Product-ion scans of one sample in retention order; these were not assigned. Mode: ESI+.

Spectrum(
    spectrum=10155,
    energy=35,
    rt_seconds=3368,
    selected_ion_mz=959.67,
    moz=[735.278],
    RelativeIntensity=[100]
)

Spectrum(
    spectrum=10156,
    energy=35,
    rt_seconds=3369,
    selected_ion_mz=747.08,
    moz=[463.386, 538.113, 603.408, 700.160, 702.444, 711.051, 727.946, 728.896, 729.527, 737.849],
    RelativeIntensity=[56, 100, 20, 18, 38, 76, 45, 40, 49, 64]
)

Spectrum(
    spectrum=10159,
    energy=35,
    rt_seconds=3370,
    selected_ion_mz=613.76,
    moz=[254.256, 417.151, 425.127, 498.212, 522.953, 568.314, 577.137, 595.418, 596.633],
    RelativeIntensity=[37, 49, 39, 88, 51, 24, 100, 73, 93]
)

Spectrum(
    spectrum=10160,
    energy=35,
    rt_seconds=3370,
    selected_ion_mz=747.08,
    moz=[444.825, 584.055, 659.378, 692.170, 692.900, 702.552, 710.752, 716.576, 717.518, 718.502, 725.234, 728.417],
    RelativeIntensity=[28, 28, 36, 53, 13, 11, 39, 42, 26, 58, 63, 100]
)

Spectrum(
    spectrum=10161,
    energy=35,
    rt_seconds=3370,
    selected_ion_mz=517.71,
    moz=[500.270],
    RelativeIntensity=[100]
)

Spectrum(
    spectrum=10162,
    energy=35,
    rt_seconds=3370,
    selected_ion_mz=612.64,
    moz=[238.123, 285.239, 329.268, 362.105, 365.434, 372.046, 523.198, 540.446, 558.039, 568.223, 583.371, 593.646, 594.469, 595.372],
    RelativeIntensity=[16, 26, 8, 13, 15, 16, 13, 14, 12, 14, 24, 8, 100, 15]
)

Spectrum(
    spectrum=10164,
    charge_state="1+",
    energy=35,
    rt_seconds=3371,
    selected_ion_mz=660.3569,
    moz=[301.190, 319.285, 324.883, 463.006, 480.772],
    RelativeIntensity=[4, 100, 4, 2, 3]
)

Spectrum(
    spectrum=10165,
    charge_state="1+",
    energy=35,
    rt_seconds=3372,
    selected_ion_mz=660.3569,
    moz=[260.059, 273.193, 273.996, 289.086, 302.221, 319.167, 320.289, 325.003, 480.786, 481.542, 482.205, 492.905, 499.108, 625.041, 643.070],
    RelativeIntensity=[3, 5, 7, 3, 8, 76, 100, 2, 7, 8, 13, 6, 3, 9, 3]
)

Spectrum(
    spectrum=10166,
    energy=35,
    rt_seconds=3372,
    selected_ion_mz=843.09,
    moz=[607.848, 746.804, 774.290, 782.614, 786.986, 798.651, 809.586, 824.590, 833.647],
    RelativeIntensity=[36, 13, 38, 26, 34, 31, 100, 19, 86]
)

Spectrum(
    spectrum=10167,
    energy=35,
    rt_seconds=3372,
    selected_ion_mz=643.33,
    moz=[327.135, 356.978, 462.853, 481.149, 511.102, 554.899, 563.032, 567.542, 598.385, 604.796, 607.193, 611.596, 623.053, 624.935, 625.587],
    RelativeIntensity=[26, 20, 30, 81, 44, 46, 15, 11, 56, 100, 19, 10, 36, 70, 62]
)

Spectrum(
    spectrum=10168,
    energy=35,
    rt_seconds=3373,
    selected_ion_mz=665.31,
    moz=[503.342],
    RelativeIntensity=[100]
)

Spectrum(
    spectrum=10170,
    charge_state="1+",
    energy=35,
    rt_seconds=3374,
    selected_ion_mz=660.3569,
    moz=[213.160, 249.220, 255.936, 266.289, 274.229, 319.205, 320.305, 481.540, 482.351, 499.112, 619.324, 626.289, 643.972],
    RelativeIntensity=[3, 3, 4, 3, 8, 65, 100, 12, 5, 3, 3, 3, 4]
)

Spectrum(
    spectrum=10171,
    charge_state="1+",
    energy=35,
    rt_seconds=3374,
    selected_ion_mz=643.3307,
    moz=[288.926, 329.163, 432.413, 481.100, 596.911],
    RelativeIntensity=[65, 54, 49, 55, 100]
)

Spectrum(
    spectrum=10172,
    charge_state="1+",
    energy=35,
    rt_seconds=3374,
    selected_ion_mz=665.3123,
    moz=[503.461, 504.209],
    RelativeIntensity=[100, 5]
)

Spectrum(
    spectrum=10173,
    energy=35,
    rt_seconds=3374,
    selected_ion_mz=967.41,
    moz=[624.063, 654.645, 739.004, 745.412, 827.724, 873.592, 874.458, 875.779, 884.553, 890.219, 926.442, 927.702, 930.064],
    RelativeIntensity=[16, 4, 6, 9, 12, 16, 23, 10, 10, 31, 15, 100, 22]
)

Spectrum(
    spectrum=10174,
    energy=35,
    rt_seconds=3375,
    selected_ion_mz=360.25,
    moz=[136.983, 139.134, 173.034, 207.191, 219.949, 227.259, 260.891, 283.005, 288.010, 288.702, 293.739, 297.030, 298.960, 311.206, 315.104, 319.020, 319.946, 324.803, 328.741, 336.854, 342.108, 343.161],
    RelativeIntensity=[5, 6, 5, 14, 7, 7, 5, 7, 7, 6, 10, 10, 5, 44, 5, 15, 6, 53, 13, 5, 48, 100]
)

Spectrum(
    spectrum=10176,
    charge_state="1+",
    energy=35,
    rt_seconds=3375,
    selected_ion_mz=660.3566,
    moz=[273.713, 301.234, 302.378, 319.345, 320.338, 325.209, 361.158, 481.028, 481.942, 571.230, 612.511, 635.296],
    RelativeIntensity=[4, 8, 9, 81, 100, 5, 4, 11, 8, 4, 2, 3]
)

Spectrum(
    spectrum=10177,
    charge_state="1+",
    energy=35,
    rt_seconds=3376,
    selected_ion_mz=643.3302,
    moz=[284.825, 321.857, 362.699, 449.802, 467.418, 481.467, 559.427, 598.057, 614.889, 625.035, 625.904],
    RelativeIntensity=[17, 23, 9, 35, 15, 52, 5, 100, 18, 32, 7]
)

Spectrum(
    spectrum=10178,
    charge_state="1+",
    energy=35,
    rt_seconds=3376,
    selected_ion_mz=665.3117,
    moz=[503.363, 504.300],
    RelativeIntensity=[100, 4]
)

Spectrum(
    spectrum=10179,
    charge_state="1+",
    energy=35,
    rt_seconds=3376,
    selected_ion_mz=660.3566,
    moz=[254.979, 268.260, 273.934, 318.756, 319.366, 320.295, 321.328, 359.116, 361.005, 363.223, 410.326, 478.457, 482.023, 483.281, 504.857, 528.944, 565.225, 581.378, 609.160, 623.857, 639.348, 644.534],
    RelativeIntensity=[11, 8, 6, 17, 80, 74, 100, 5, 11, 23, 7, 6, 7, 11, 10, 32, 9, 31, 13, 10, 31, 11]
)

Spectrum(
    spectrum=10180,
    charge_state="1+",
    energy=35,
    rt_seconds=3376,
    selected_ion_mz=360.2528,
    moz=[185.138, 187.147, 211.237, 237.229, 257.041, 278.889, 311.224, 315.087, 318.957, 342.347, 343.136],
    RelativeIntensity=[21, 10, 33, 20, 6, 9, 100, 45, 9, 55, 58]
)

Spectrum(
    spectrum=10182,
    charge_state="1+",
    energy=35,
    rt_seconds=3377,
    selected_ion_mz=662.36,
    moz=[228.196, 242.991, 259.113, 273.310, 274.174, 301.302, 303.132, 319.186, 320.197, 321.213, 325.172, 425.165, 481.196, 482.537, 483.276, 491.651, 500.457, 521.171, 581.694, 631.365, 644.369, 645.834],
    RelativeIntensity=[4, 4, 3, 5, 8, 7, 9, 52, 100, 41, 5, 4, 5, 9, 3, 5, 12, 3, 7, 3, 8, 2]
)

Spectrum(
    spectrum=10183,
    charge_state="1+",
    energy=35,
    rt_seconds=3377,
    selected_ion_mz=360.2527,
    moz=[140.986, 183.007, 197.187, 216.785, 235.114, 240.928, 265.063, 270.892, 275.234, 279.020, 281.237, 283.091, 289.145, 302.261, 306.672, 311.038, 315.217, 324.858, 330.027, 341.124, 342.145, 343.134],
    RelativeIntensity=[9, 13, 10, 8, 7, 6, 5, 10, 10, 14, 7, 6, 18, 5, 4, 29, 12, 34, 5, 9, 100, 48]
)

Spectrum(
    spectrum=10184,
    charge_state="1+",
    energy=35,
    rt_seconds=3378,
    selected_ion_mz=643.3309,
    moz=[332.386, 496.468, 556.032, 562.860, 626.393],
    RelativeIntensity=[74, 33, 89, 100, 37]
)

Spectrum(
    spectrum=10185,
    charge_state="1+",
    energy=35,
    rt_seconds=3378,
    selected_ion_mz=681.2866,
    moz=[259.764, 311.272, 368.215, 420.381, 453.308, 498.967, 501.362, 519.482, 598.840, 602.939, 606.204, 623.624, 639.842, 641.304, 645.516, 646.415, 663.174, 672.972],
    RelativeIntensity=[35, 8, 28, 41, 16, 7, 30, 46, 21, 71, 16, 25, 100, 22, 20, 16, 52, 27]
)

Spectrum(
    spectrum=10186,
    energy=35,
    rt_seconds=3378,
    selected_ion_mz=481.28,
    moz=[303.301, 319.395, 341.424, 345.403, 347.323, 359.370, 361.260, 363.395, 377.413, 385.221, 390.919, 397.394, 409.347, 415.419, 427.326, 434.981, 445.351, 463.363],
    RelativeIntensity=[2, 9, 3, 2, 17, 19, 7, 4, 10, 8, 3, 47, 4, 100, 98, 4, 18, 68]
)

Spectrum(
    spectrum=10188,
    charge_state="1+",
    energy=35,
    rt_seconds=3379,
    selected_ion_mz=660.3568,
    moz=[255.795, 266.986, 285.692, 319.310, 320.215, 321.281, 332.310, 339.236, 341.342, 481.212, 481.887, 482.982, 500.701, 519.399, 533.367, 565.226, 581.418, 582.430, 620.824, 644.865],
    RelativeIntensity=[7, 4, 4, 100, 69, 72, 5, 4, 11, 8, 3, 11, 32, 2, 2, 3, 25, 9, 3, 22]
)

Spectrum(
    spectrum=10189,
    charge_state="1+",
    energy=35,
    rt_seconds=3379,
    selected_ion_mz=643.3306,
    moz=[325.799, 360.110, 601.240, 607.936, 621.914],
    RelativeIntensity=[56, 21, 22, 37, 100]
)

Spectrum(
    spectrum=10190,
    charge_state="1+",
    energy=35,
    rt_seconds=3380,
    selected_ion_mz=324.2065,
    moz=[212.056, 240.049, 268.124, 307.246],
    RelativeIntensity=[2, 2, 100, 2]
)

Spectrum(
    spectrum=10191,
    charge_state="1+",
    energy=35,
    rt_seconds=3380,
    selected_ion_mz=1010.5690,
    moz=[757.585, 879.901],
    RelativeIntensity=[100, 73]
)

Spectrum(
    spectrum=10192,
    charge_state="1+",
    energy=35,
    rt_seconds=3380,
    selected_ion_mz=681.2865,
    moz=[285.344, 519.576, 589.146, 617.352, 631.459, 662.625, 663.326],
    RelativeIntensity=[35, 36, 52, 100, 45, 71, 19]
)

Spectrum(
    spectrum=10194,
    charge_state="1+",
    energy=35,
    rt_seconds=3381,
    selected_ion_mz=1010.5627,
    moz=[488.218, 833.805, 879.460, 977.261, 990.079],
    RelativeIntensity=[30, 17, 100, 28, 88]
)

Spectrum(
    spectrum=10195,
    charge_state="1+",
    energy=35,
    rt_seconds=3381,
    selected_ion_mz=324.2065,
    moz=[268.218],
    RelativeIntensity=[100]
)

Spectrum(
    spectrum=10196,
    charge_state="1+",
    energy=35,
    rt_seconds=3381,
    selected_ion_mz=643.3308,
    moz=[446.330, 464.259, 465.882, 480.779, 482.436, 565.695, 584.216, 608.539, 626.356],
    RelativeIntensity=[22, 100, 46, 30, 58, 14, 18, 36, 28]
)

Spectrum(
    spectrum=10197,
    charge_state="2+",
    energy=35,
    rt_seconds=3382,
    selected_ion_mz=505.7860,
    moz=[231.177, 338.026, 359.422, 393.776, 440.321, 466.252, 467.239, 469.450, 479.032, 482.828, 488.586, 492.103, 496.670, 545.272, 623.741, 652.381, 673.279, 780.271, 786.445, 862.677, 879.374, 880.154],
    RelativeIntensity=[5, 5, 13, 3, 13, 49, 6, 4, 5, 9, 14, 8, 4, 87, 7, 49, 28, 18, 12, 10, 100, 7]
)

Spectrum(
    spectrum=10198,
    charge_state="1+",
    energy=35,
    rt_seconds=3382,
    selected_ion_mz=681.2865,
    moz=[267.088, 417.433, 519.707, 567.722, 581.634, 595.356, 636.595, 662.848, 663.494],
    RelativeIntensity=[26, 25, 14, 26, 24, 100, 56, 22, 49]
)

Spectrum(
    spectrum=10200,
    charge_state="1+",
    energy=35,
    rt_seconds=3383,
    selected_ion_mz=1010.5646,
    moz=[879.763, 944.635, 974.283, 992.431, 993.492],
    RelativeIntensity=[100, 73, 36, 15, 13]
)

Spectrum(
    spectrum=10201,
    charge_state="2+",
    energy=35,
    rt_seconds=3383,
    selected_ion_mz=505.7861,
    moz=[242.332, 355.253, 359.221, 426.177, 431.846, 438.155, 440.176, 440.795, 455.454, 460.301, 466.257, 488.299, 496.940, 527.306, 545.355, 652.401, 673.349, 674.469, 697.193, 780.552, 878.936, 879.560],
    RelativeIntensity=[10, 6, 4, 7, 5, 10, 25, 5, 4, 7, 31, 14, 3, 7, 77, 28, 25, 8, 4, 9, 4, 100]
)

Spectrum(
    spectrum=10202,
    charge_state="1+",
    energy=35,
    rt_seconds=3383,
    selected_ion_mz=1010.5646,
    moz=[777.571, 779.978, 781.178, 880.586, 929.892, 992.845],
    RelativeIntensity=[85, 38, 100, 60, 100, 85]
)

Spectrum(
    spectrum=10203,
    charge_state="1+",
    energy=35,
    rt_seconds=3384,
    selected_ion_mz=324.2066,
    moz=[268.308, 278.154],
    RelativeIntensity=[100, 3]
)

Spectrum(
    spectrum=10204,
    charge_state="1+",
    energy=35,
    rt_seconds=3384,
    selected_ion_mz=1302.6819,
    moz=[922.477, 974.063, 1002.768, 1242.647, 1269.953, 1272.548, 1275.357, 1284.464],
    RelativeIntensity=[30, 32, 100, 87, 48, 59, 34, 60]
)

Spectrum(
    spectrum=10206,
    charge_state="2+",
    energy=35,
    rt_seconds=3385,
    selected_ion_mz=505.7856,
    moz=[231.071, 242.149, 338.175, 359.251, 426.340, 440.343, 466.115, 487.257, 488.132, 496.602, 527.167, 528.374, 545.345, 652.407, 673.557, 682.745, 763.480, 780.320, 786.328, 862.439, 879.412, 880.474],
    RelativeIntensity=[2, 4, 9, 8, 9, 15, 39, 6, 6, 8, 5, 4, 46, 29, 18, 3, 3, 17, 3, 4, 100, 4]
)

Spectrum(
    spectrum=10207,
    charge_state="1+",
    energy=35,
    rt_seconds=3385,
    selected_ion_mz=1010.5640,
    moz=[466.105, 673.497, 776.585, 781.191, 880.746, 966.505],
    RelativeIntensity=[39, 67, 21, 100, 18, 14]
)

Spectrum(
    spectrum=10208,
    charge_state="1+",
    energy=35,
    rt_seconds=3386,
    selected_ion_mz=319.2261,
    moz=[165.120, 191.236, 193.089, 241.247, 255.178, 259.097, 273.250, 283.274, 301.196],
    RelativeIntensity=[4, 2, 9, 5, 33, 4, 75, 17, 100]
)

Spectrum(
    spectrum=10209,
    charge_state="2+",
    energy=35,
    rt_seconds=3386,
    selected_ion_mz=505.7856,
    moz=[210.217, 242.309, 337.997, 359.300, 407.341, 426.222, 440.583, 453.285, 466.188, 467.290, 488.519, 496.650, 497.404, 545.309, 546.434, 652.346, 653.481, 673.371, 780.576, 786.478, 879.447, 880.504],
    RelativeIntensity=[5, 8, 7, 9, 6, 8, 23, 5, 39, 20, 5, 8, 8, 79, 12, 30, 5, 16, 8, 7, 100, 38]
)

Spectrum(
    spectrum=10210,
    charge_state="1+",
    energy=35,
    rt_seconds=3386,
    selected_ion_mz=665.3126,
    moz=[503.367, 504.395, 505.458, 576.692, 645.827],
    RelativeIntensity=[100, 86, 6, 3, 3]
)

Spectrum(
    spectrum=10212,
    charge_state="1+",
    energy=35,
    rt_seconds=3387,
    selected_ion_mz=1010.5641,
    moz=[271.206, 590.840, 736.802, 830.254, 848.813, 880.464, 882.244, 886.735, 951.628, 993.033],
    RelativeIntensity=[10, 37, 54, 16, 59, 100, 28, 16, 10, 55]
)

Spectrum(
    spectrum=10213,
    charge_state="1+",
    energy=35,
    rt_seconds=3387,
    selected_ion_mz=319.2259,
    moz=[146.849, 165.186, 193.216, 215.167, 245.143, 255.242, 258.980, 261.261, 264.714, 273.146, 283.241, 301.156, 301.896],
    RelativeIntensity=[4, 3, 7, 2, 2, 42, 5, 3, 3, 89, 20, 100, 4]
)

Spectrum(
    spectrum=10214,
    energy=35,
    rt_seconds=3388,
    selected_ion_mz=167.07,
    moz=[111.002, 139.028],
    RelativeIntensity=[28, 100]
)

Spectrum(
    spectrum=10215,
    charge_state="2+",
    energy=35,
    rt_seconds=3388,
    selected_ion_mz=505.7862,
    moz=[242.132, 338.178, 359.175, 393.499, 426.359, 440.420, 466.270, 474.354, 488.085, 496.815, 545.288, 546.470, 652.341, 653.308, 656.367, 673.382, 674.400, 780.370, 781.331, 861.771, 879.438, 880.466],
    RelativeIntensity=[4, 9, 12, 6, 8, 20, 41, 3, 7, 14, 63, 13, 28, 6, 5, 24, 4, 13, 5, 3, 100, 38]
)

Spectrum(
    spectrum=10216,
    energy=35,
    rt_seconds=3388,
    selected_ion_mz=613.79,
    moz=[281.979, 352.883, 364.973, 439.279, 460.861, 478.177, 491.307, 512.260, 534.161, 568.140, 577.226, 579.827, 595.274, 596.252, 603.972, 605.128],
    RelativeIntensity=[9, 8, 14, 10, 31, 7, 28, 13, 17, 85, 40, 23, 56, 100, 43, 65]
)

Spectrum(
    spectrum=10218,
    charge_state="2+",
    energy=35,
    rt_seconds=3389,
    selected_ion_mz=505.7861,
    moz=[242.224, 338.250, 342.419, 359.359, 393.710, 440.494, 466.153, 467.261, 496.771, 497.647, 522.105, 527.221, 545.286, 546.254, 652.447, 653.400, 673.438, 780.342, 781.032, 786.454, 879.427, 880.509],
    RelativeIntensity=[10, 11, 9, 25, 14, 16, 59, 11, 11, 9, 7, 7, 80, 19, 30, 22, 16, 37, 8, 9, 100, 50]
)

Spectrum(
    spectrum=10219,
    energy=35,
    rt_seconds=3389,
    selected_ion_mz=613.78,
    moz=[157.182, 317.306, 443.254, 509.383, 523.297, 539.205, 547.870, 577.956, 579.317, 586.693, 595.094, 596.034, 596.687, 600.869, 604.413],
    RelativeIntensity=[10, 19, 14, 10, 24, 35, 43, 35, 6, 81, 100, 47, 16, 62, 9]
)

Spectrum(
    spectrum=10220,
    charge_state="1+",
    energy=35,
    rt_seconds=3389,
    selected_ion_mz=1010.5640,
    moz=[619.079, 746.039, 881.424, 957.042],
    RelativeIntensity=[31, 19, 21, 100]
)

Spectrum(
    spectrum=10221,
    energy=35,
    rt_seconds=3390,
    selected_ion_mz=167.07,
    moz=[110.981, 138.968],
    RelativeIntensity=[28, 100]
)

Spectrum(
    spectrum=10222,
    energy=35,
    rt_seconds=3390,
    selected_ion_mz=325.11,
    moz=[164.971, 212.062, 268.120, 269.219, 288.985, 307.181],
    RelativeIntensity=[2, 3, 100, 63, 9, 14]
)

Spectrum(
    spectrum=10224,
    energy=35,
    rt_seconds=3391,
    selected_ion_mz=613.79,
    moz=[255.093, 333.005, 355.431, 383.332, 432.879, 433.938, 442.404, 450.993, 460.933, 516.393, 517.177, 523.051, 527.891, 534.962, 539.129, 559.508, 577.855, 578.940, 583.480, 595.928],
    RelativeIntensity=[20, 17, 9, 6, 11, 11, 100, 7, 39, 26, 36, 7, 30, 32, 30, 16, 47, 12, 9, 47]
)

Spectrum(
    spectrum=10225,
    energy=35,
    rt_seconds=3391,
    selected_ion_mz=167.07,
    moz=[110.971, 138.937],
    RelativeIntensity=[25, 100]
)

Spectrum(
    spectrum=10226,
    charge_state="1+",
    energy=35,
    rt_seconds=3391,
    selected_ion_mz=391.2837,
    moz=[126.896, 149.130, 149.977, 155.200, 168.005, 193.814, 211.107, 255.294, 273.257, 278.919, 279.902, 293.315, 314.940, 321.115, 325.398, 332.956, 343.128, 347.337, 361.127, 362.226, 373.960, 375.457],
    RelativeIntensity=[41, 100, 71, 28, 34, 35, 32, 20, 39, 78, 85, 26, 36, 22, 24, 21, 59, 29, 42, 27, 20, 21]
)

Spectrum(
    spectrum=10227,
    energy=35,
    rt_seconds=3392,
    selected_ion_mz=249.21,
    moz=[172.996, 177.158, 186.841, 193.123, 202.119, 221.081, 231.099],
    RelativeIntensity=[100, 8, 3, 11, 10, 12, 27]
)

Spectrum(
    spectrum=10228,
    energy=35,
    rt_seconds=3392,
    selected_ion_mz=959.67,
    moz=[467.307, 656.660, 689.546, 794.497, 828.733, 923.582, 941.137],
    RelativeIntensity=[11, 18, 32, 100, 11, 20, 8]
)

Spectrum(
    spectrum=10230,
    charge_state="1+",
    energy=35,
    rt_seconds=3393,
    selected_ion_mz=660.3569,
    moz=[273.082, 301.102, 319.227, 324.776, 461.259, 481.234, 642.295, 643.128],
    RelativeIntensity=[3, 5, 100, 3, 2, 5, 3, 4]
)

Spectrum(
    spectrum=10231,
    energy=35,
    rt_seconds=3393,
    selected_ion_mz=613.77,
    moz=[208.259, 245.307, 246.808, 365.666, 397.060, 420.331, 433.458, 434.359, 515.499, 517.837, 529.367, 553.990, 560.092, 575.700, 577.121, 578.423, 588.280, 595.010],
    RelativeIntensity=[15, 14, 10, 35, 11, 52, 57, 19, 40, 64, 48, 51, 18, 12, 25, 38, 42, 100]
)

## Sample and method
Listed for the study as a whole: food metagenome, blank sample
Instrument: LTQ-FT (Thermo Fisher Scientific)
Sample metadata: food: Lactic acid bacteria beverages; organism: food metagenome
Study: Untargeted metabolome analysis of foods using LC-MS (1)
